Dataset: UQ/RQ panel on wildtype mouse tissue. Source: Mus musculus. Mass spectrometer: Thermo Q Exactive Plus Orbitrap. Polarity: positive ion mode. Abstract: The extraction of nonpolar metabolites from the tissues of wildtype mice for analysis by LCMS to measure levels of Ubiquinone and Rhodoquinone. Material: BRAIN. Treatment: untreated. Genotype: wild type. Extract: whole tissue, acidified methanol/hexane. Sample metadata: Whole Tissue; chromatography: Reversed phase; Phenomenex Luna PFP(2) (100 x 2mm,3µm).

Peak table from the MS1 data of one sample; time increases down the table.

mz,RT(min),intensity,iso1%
914.460,9.74,8.3e4,-
885.972,9.74,7.8e4,-
881.986,9.74,7.1e4,-
996.415,9.74,6.7e4,-
773.043,9.74,6.1e4,-
928.454,9.74,5.8e4,-
919.968,9.74,5.7e4,-
945.943,9.74,5.7e4,-
977.421,9.74,5.5e4,-
929.956,9.74,5.2e4,159
943.939,9.74,5.2e4,-
765.064,9.74,4.1e4,-
627.202,9.74,8.7e4,-
911.962,9.74,7.5e4,-
889.983,9.74,6.5e4,-
628.200,9.74,6.0e4,-
930.953,9.74,5.5e4,-
995.403,9.74,5.0e4,-
786.028,9.74,4.7e4,-
767.042,9.74,4.3e4,-
618.291,9.74,4.1e4,111
788.032,9.74,8.7e4,-
945.454,9.74,6.8e4,-
922.946,9.74,5.9e4,-
734.842,9.74,4.7e4,-
780.048,9.74,3.9e4,-
919.477,9.75,8.5e4,-
805.027,9.75,8.5e4,-
611.343,9.75,2.8e4,-
826.020,9.75,4.4e4,-
787.029,9.75,3.6e4,-
761.876,9.76,5.8e4,-
905.472,9.76,7.1e4,-
804.027,9.76,4.6e4,-
859.433,9.76,8.2e4,-
816.701,9.76,7.0e4,28
761.301,9.76,4.8e4,-
734.779,9.76,3.3e4,-
782.035,9.76,6.8e4,-
858.983,9.76,4.0e4,-
839.986,9.76,3.6e4,-
802.022,9.76,5.0e4,-
656.574,9.76,3.1e4,-
858.542,9.77,7.3e4,-
818.564,9.77,5.6e4,-
843.479,9.77,5.1e4,-
934.490,9.77,3.4e4,-
831.005,9.77,2.6e4,-
636.358,9.77,2.6e4,-
928.771,9.77,5.5e4,-
945.482,9.77,3.6e4,-
780.054,9.77,3.4e4,-
847.985,9.77,3.3e4,-
778.016,9.77,3.2e4,-
917.450,9.77,5.2e4,-
776.024,9.77,5.0e4,-
800.535,9.77,4.3e4,-
807.017,9.77,3.5e4,-
810.031,9.77,3.4e4,-
861.500,9.77,7.7e4,-
845.474,9.77,6.6e4,-
600.506,9.77,5.3e4,-
782.026,9.77,4.5e4,-
845.998,9.77,3.7e4,-
876.983,9.77,3.3e4,-
861.992,9.77,3.1e4,-
610.336,9.78,5.7e4,-
743.565,9.78,2.6e4,-
708.543,9.78,2.4e4,-
760.297,9.78,8.3e4,-
742.546,9.78,8.3e4,-
902.495,9.78,6.4e4,-
854.983,9.78,4.9e4,-
767.041,9.78,2.5e4,-
849.471,9.78,7.2e4,-
819.505,9.78,6.2e4,-
883.516,9.78,4.6e4,-
822.586,9.78,3.2e4,-
925.499,9.78,3.2e4,-
666.361,9.78,3.1e4,-
869.475,9.78,5.8e4,-
876.467,9.78,5.8e4,-
932.484,9.78,4.7e4,-
820.577,9.78,4.0e4,-
721.567,9.78,3.8e4,-
848.995,9.78,2.7e4,-
826.500,9.78,5.3e4,-
906.485,9.78,4.4e4,-
867.000,9.78,3.6e4,-
867.986,9.78,3.4e4,-
822.430,9.79,7.7e4,-
828.992,9.79,4.4e4,-
803.031,9.79,2.6e4,-
801.518,9.79,2.6e4,-
656.569,9.79,3.5e4,-
848.474,9.79,7.7e4,-
818.580,9.79,5.3e4,-
861.516,9.79,4.9e4,-
915.458,9.79,4.3e4,-
842.004,9.79,3.0e4,-
886.533,9.79,5.0e4,-
800.517,9.79,2.7e4,-
802.468,9.79,5.1e4,-
791.024,9.79,2.7e4,-
923.483,9.79,2.6e4,-
686.396,9.80,2.4e4,-
899.479,9.80,4.7e4,-
935.470,9.80,3.5e4,-
925.489,9.80,3.0e4,-
933.458,9.80,2.9e4,-
867.479,9.80,3.8e4,-
915.444,9.80,4.3e4,-
889.448,9.80,3.2e4,-
829.005,9.80,2.6e4,-
820.599,9.81,3.9e4,-
988.458,9.81,3.1e4,-
937.458,9.81,2.9e4,-
730.437,9.81,2.5e4,-
938.451,9.81,5.4e4,-
883.449,9.81,3.7e4,-
945.413,9.81,3.7e4,-
845.466,9.81,3.5e4,-
653.543,9.81,7.5e4,-
760.357,9.81,4.5e4,-
825.479,9.81,3.3e4,-
904.590,9.81,2.9e4,-
886.461,9.82,4.8e4,-
866.459,9.82,4.5e4,-
870.486,9.82,3.9e4,-
802.482,9.82,4.0e4,-
917.440,9.82,3.5e4,-
944.428,9.82,3.3e4,-
924.481,9.82,2.8e4,-
844.460,9.82,7.0e4,-
929.449,9.82,3.5e4,-
888.598,9.82,6.5e4,-
826.459,9.82,4.3e4,-
886.553,9.82,3.5e4,-
817.554,9.83,6.8e4,-
849.481,9.83,4.5e4,-
912.441,9.83,3.2e4,-
771.582,9.83,4.0e4,-
721.564,9.83,3.5e4,-
826.025,9.83,3.3e4,-
813.027,9.83,2.4e4,-
927.456,9.83,3.7e4,-
803.430,9.83,3.1e4,-
800.630,9.83,2.5e4,-
915.454,9.83,4.5e4,-
923.479,9.83,2.7e4,-
907.474,9.83,2.7e4,-
826.477,9.84,4.9e4,-
897.479,9.84,4.7e4,-
818.570,9.84,4.0e4,-
891.641,9.84,8.8e4,-
828.003,9.84,3.2e4,-
994.493,9.84,3.0e4,-
889.453,9.84,4.0e4,-
909.546,9.84,3.9e4,-
928.443,9.84,3.1e4,-
761.359,9.84,2.9e4,-
978.356,9.84,2.7e4,86
939.465,9.84,8.0e4,-
864.456,9.84,5.5e4,-
912.422,9.84,5.1e4,-
931.453,9.84,4.7e4,-
916.437,9.84,3.8e4,-
946.405,9.84,3.7e4,-
991.466,9.84,3.7e4,-
868.478,9.84,3.4e4,-
624.204,9.84,3.4e4,-
917.408,9.84,3.1e4,-
919.385,9.84,2.7e4,-
990.476,9.85,5.9e4,-
902.504,9.85,5.1e4,-
845.470,9.85,4.7e4,-
883.512,9.85,4.4e4,-
937.462,9.85,4.2e4,-
863.502,9.85,3.9e4,65
989.469,9.85,3.3e4,-
800.635,9.85,3.1e4,-
976.366,9.85,2.6e4,-
625.397,9.85,2.6e4,-
914.448,9.85,7.5e4,-
861.549,9.85,4.5e4,-
886.555,9.85,3.7e4,-
935.458,9.85,3.5e4,79
933.442,9.85,3.2e4,83
878.471,9.85,3.1e4,-
993.436,9.85,2.9e4,-
886.462,9.85,7.4e4,-
887.429,9.85,5.2e4,-
883.448,9.85,3.5e4,-
793.681,9.85,2.9e4,-
907.443,9.85,2.5e4,-
900.491,9.85,6.4e4,-
988.474,9.85,6.4e4,-
828.536,9.85,5.0e4,-
992.490,9.85,4.0e4,-
823.448,9.85,3.6e4,-
964.484,9.85,2.8e4,-
945.394,9.86,8.5e4,-
938.455,9.86,8.2e4,-
792.668,9.86,4.6e4,-
818.448,9.86,3.9e4,-
925.495,9.86,2.6e4,-
965.427,9.86,2.4e4,-
926.440,9.86,6.6e4,-
827.483,9.86,4.9e4,-
888.440,9.86,4.2e4,-
843.456,9.86,3.3e4,-
877.537,9.86,3.1e4,-
910.432,9.86,3.1e4,-
825.460,9.86,5.0e4,-
878.488,9.86,2.9e4,-
944.561,9.86,4.2e4,-
864.443,9.87,4.7e4,75
870.476,9.87,4.6e4,-
845.481,9.87,4.9e4,-
917.384,9.87,3.9e4,-
911.570,9.87,2.6e4,-
844.466,9.87,7.2e4,-
830.404,9.87,4.2e4,-
847.477,9.87,3.7e4,-
919.395,9.87,2.8e4,-
879.488,9.87,2.6e4,-
842.451,9.88,5.1e4,-
906.625,9.88,3.2e4,-
935.452,9.88,3.5e4,-
876.556,9.88,5.5e4,-
937.467,9.88,3.6e4,-
992.493,9.88,3.3e4,-
909.574,9.88,3.1e4,-
927.456,9.88,2.6e4,-
803.028,9.88,2.7e4,65
708.521,9.88,2.6e4,-
771.587,9.88,2.6e4,-
782.031,9.88,2.6e4,-
861.538,9.89,5.6e4,-
871.488,9.89,3.4e4,-
867.475,9.89,3.1e4,-
708.529,9.89,3.1e4,-
932.488,9.89,2.8e4,-
761.359,9.89,2.5e4,-
885.555,9.89,8.2e4,-
829.538,9.89,3.8e4,-
802.462,9.89,2.7e4,-
994.480,9.89,2.5e4,-
866.450,9.89,4.9e4,-
933.461,9.89,2.8e4,-
625.397,9.89,2.6e4,-
906.484,9.89,2.4e4,-
898.480,9.89,5.4e4,-
607.510,9.89,4.5e4,-
760.357,9.89,4.3e4,-
989.451,9.89,3.1e4,-
790.035,9.89,3.0e4,-
795.555,9.89,2.8e4,-
946.403,9.90,3.6e4,-
830.424,9.90,3.3e4,-
927.450,9.90,2.8e4,-
889.449,9.90,2.9e4,-
919.375,9.90,2.9e4,-
944.392,9.90,4.2e4,-
992.472,9.90,3.2e4,-
865.462,9.90,3.0e4,-
856.406,9.90,7.2e4,-
760.809,9.90,5.1e4,-
830.580,9.90,4.6e4,28
822.440,9.90,4.0e4,-
935.464,9.90,3.8e4,-
878.493,9.90,2.6e4,-
802.559,9.90,2.5e4,-
993.426,9.90,2.5e4,-
845.483,9.91,4.1e4,-
908.454,9.91,3.6e4,-
867.475,9.91,3.6e4,-
840.435,9.91,3.5e4,-
882.515,9.91,7.0e4,-
864.435,9.91,4.8e4,-
909.568,9.91,4.5e4,-
825.461,9.91,4.0e4,-
803.448,9.91,3.4e4,-
910.544,9.91,3.2e4,-
964.472,9.91,2.4e4,-
905.588,9.91,3.5e4,-
790.022,9.91,2.6e4,-
871.491,9.91,2.4e4,-
770.566,9.91,7.4e4,-
892.645,9.91,5.0e4,-
900.484,9.91,4.9e4,-
990.469,9.91,4.7e4,-
822.593,9.91,2.7e4,-
932.469,9.91,2.5e4,-
844.456,9.92,5.8e4,-
900.491,9.92,4.6e4,-
826.483,9.92,4.4e4,80
865.466,9.92,2.7e4,-
792.669,9.93,3.7e4,-
889.583,9.93,3.5e4,-
863.497,9.93,3.2e4,-
849.476,9.93,3.1e4,-
775.031,9.93,2.4e4,-
822.453,9.93,3.8e4,-
761.359,9.93,2.6e4,-
760.296,9.93,6.3e4,-
902.550,9.93,4.1e4,-
857.430,9.93,3.8e4,-
911.558,9.93,2.7e4,-
723.513,9.93,3.0e4,-
843.460,9.93,2.9e4,-
882.510,9.94,6.3e4,-
853.467,9.94,5.5e4,-
943.442,9.94,4.5e4,-
903.573,9.94,3.6e4,-
906.619,9.94,3.0e4,-
943.408,9.94,4.6e4,-
827.691,9.94,3.4e4,-
820.449,9.94,2.4e4,-
771.512,9.94,4.4e4,-
845.481,9.94,3.5e4,-
990.451,9.94,2.7e4,-
900.503,9.94,3.7e4,-
825.477,9.94,3.1e4,-
827.706,9.95,8.1e4,-
895.623,9.95,7.7e4,-
831.735,9.95,7.2e4,-
679.435,9.95,4.7e4,-
893.651,9.95,4.5e4,-
641.512,9.95,4.2e4,-
605.419,9.95,2.9e4,-
607.572,9.95,2.8e4,-
649.438,9.95,2.5e4,-
773.442,9.95,2.4e4,-
849.485,9.95,2.6e4,-
612.608,9.95,2.5e4,-
820.602,9.95,4.3e4,-
867.471,9.95,2.5e4,-
876.562,9.96,6.4e4,-
760.357,9.96,4.5e4,-
945.412,9.96,3.0e4,-
886.546,9.96,5.5e4,-
910.539,9.96,3.3e4,-
845.495,9.96,2.8e4,-
817.708,9.96,2.4e4,-
760.809,9.96,6.1e4,-
630.631,9.96,5.1e4,26
967.503,9.96,3.6e4,-
826.679,9.96,2.7e4,-
803.445,9.97,3.1e4,-
911.555,9.97,2.8e4,-
817.580,9.97,5.2e4,-
902.552,9.97,4.5e4,-
864.456,9.97,3.2e4,-
842.572,9.97,3.2e4,-
970.474,9.97,3.1e4,-
845.480,9.97,3.0e4,-
721.563,9.97,2.5e4,-
891.617,9.97,6.9e4,-
802.454,9.97,3.4e4,-
607.510,9.98,7.1e4,-
795.567,9.98,2.9e4,-
889.572,9.98,2.9e4,-
863.517,9.98,2.8e4,-
817.558,9.98,5.7e4,-
910.558,9.98,4.1e4,-
743.540,9.98,4.5e4,-
821.590,9.98,2.8e4,-
803.450,9.99,2.7e4,-
903.588,9.99,8.3e4,-
847.627,9.99,7.9e4,50
872.776,9.99,6.6e4,-
878.600,9.99,6.2e4,-
879.590,9.99,5.5e4,-
905.589,9.99,4.9e4,-
643.358,9.99,3.4e4,-
822.593,9.99,3.2e4,-
895.628,9.99,7.1e4,47
878.571,9.99,3.3e4,-
950.593,9.99,2.9e4,-
643.530,9.99,2.9e4,-
854.429,9.99,2.7e4,-
820.611,10.00,4.9e4,-
866.444,10.00,3.6e4,-
900.511,10.00,2.5e4,-
862.534,10.01,6.2e4,-
889.591,10.01,3.9e4,-
819.621,10.01,3.4e4,-
853.473,10.01,2.7e4,-
817.557,10.01,5.4e4,-
859.761,10.01,6.8e4,-
863.568,10.01,4.4e4,-
901.801,10.01,4.1e4,-
669.544,10.01,4.0e4,45
631.555,10.01,3.0e4,-
941.512,10.01,6.0e4,-
725.532,10.02,3.1e4,-
632.635,10.02,2.6e4,-
854.567,10.02,8.7e4,-
713.446,10.02,8.1e4,23
